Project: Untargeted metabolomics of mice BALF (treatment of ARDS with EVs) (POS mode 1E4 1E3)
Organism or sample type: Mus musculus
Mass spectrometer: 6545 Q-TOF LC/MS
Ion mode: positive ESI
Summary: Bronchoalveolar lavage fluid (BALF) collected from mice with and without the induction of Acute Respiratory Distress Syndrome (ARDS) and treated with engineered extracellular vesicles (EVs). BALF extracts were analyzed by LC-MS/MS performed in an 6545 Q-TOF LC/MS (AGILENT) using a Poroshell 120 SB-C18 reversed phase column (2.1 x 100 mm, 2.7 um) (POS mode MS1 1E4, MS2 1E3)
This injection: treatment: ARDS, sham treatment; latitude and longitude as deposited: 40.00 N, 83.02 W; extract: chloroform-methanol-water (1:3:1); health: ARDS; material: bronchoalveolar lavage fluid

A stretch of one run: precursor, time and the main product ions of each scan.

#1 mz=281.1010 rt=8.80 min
51.939	84
105.112	30
116.969	36
151.073	75
151.101	14
163.038	106
176.894	175
181.085	42
184.913	124
184.944	11
190.979	54
193.087	41
194.082	37
198.926	113
203.961	26
204.959	55
212.949	185
216.907	13
216.937	160
221.079	49
221.119	23
230.911	103
230.956	260
231.128	24
234.905	40
234.946	35
235.129	19
244.938	74
248.924	59
262.905	15
263.076	53
263.130	16
281.099	999

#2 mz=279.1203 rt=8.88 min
62.929	124
80.947	86
84.044	70
84.960	671
97.065	199
136.930	220
140.009	75
140.920	134
167.990	68
170.929	251
177.037	192
189.023	86
191.071	70
198.941	104
200.948	401
208.934	167
210.852	202
214.916	195
215.920	98
219.097	114
219.868	121
221.113	198
229.083	64
232.954	72
233.103	134
234.953	79
234.979	123
242.935	171
246.960	346
247.047	64
260.953	120
260.981	117
261.077	148
261.111	132
261.144	83
279.121	999

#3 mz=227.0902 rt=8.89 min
58.960	121
68.981	151
81.030	369
84.960	999
86.956	262
90.976	60
100.111	171
118.918	105
141.053	779
149.093	250
150.867	83
150.944	197
156.939	191
156.960	42
162.917	62
162.948	481
163.961	137
169.914	41
176.911	166
176.960	445
184.886	452
190.940	101
194.933	220
197.033	150
197.893	195
198.900	141
208.934	112
227.089	479

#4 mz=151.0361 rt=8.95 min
55.055	301
56.058	45
68.981	193
73.005	65
75.002	102
78.923	66
83.007	150
84.960	273
86.956	215
88.966	200
88.998	354
92.975	169
93.011	142
102.950	112
103.014	999
106.992	182
118.974	91
119.009	244
119.109	47
122.948	208
123.060	57
123.075	198
133.024	834
133.874	71
136.930	359

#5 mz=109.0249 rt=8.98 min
76.929	345
79.014	211
84.959	117
94.981	135
98.976	14
107.009	36
109.025	999

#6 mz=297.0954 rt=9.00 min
55.055	386
69.067	230
84.960	696
87.981	169
119.052	186
123.079	187
176.996	353
178.890	246
181.047	593
190.944	246
194.875	339
197.047	535
202.887	336
211.061	155
216.890	299
217.121	283
221.050	362
233.950	197
234.950	601
237.110	179
238.814	240
239.090	204
239.895	191
243.105	273
245.913	206
246.916	521
246.956	999
253.883	475
260.941	430
260.968	255
261.105	165
264.909	200
278.894	220
279.028	457
279.157	226
279.927	171

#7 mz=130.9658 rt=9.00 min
82.959	120
83.948	90
84.960	999
85.007	63
98.983	55

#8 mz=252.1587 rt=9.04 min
146.097	44
188.913	23
190.035	45
190.051	13
192.941	31
205.980	60
206.014	7
207.064	84
215.948	56
216.005	46
219.896	37
220.860	154
220.933	58
233.955	52
234.055	44
252.159	999

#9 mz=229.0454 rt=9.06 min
84.957	348
88.977	64
107.031	115
109.067	245
109.085	48
110.987	115
126.905	190
132.902	204
135.062	286
140.050	616
148.964	58
152.866	216
160.920	45
167.877	256
178.889	207
178.974	154
179.056	999
179.104	42
179.893	186
196.983	127
197.064	405
229.041	473

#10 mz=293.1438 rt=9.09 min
55.940	110
61.039	95
84.960	135
86.096	76
107.084	79
133.087	102
161.062	112
162.065	150
183.074	79
196.085	89
200.937	167
205.119	108
215.037	64
217.078	66
227.101	115
228.860	59
228.947	147
228.967	285
230.885	93
231.135	79
231.916	82
233.068	166
235.092	240
235.955	93
235.985	124
240.113	231
243.061	128
249.114	157
256.917	119
261.081	147
262.124	92
271.132	201
275.124	103
275.967	64
277.097	180
293.144	999

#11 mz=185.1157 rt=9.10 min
84.937	55
88.954	138
92.953	221
104.957	242
105.012	246
106.973	147
106.987	52
112.948	77
119.007	163
120.956	52
121.004	222
122.970	999
124.925	255
136.987	100
149.041	141
152.905	267
152.980	489
154.088	43
166.992	191
185.114	828

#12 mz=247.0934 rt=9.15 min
84.960	999
119.008	125
129.024	310
138.972	48
140.915	270
143.069	73
170.926	172
171.910	97
172.860	70
173.051	230
175.026	75
177.935	165
182.973	105
183.037	119
196.903	119
196.984	215
197.016	92
198.883	45
200.929	67
208.937	41
210.915	68
211.004	129
215.022	71
247.090	353
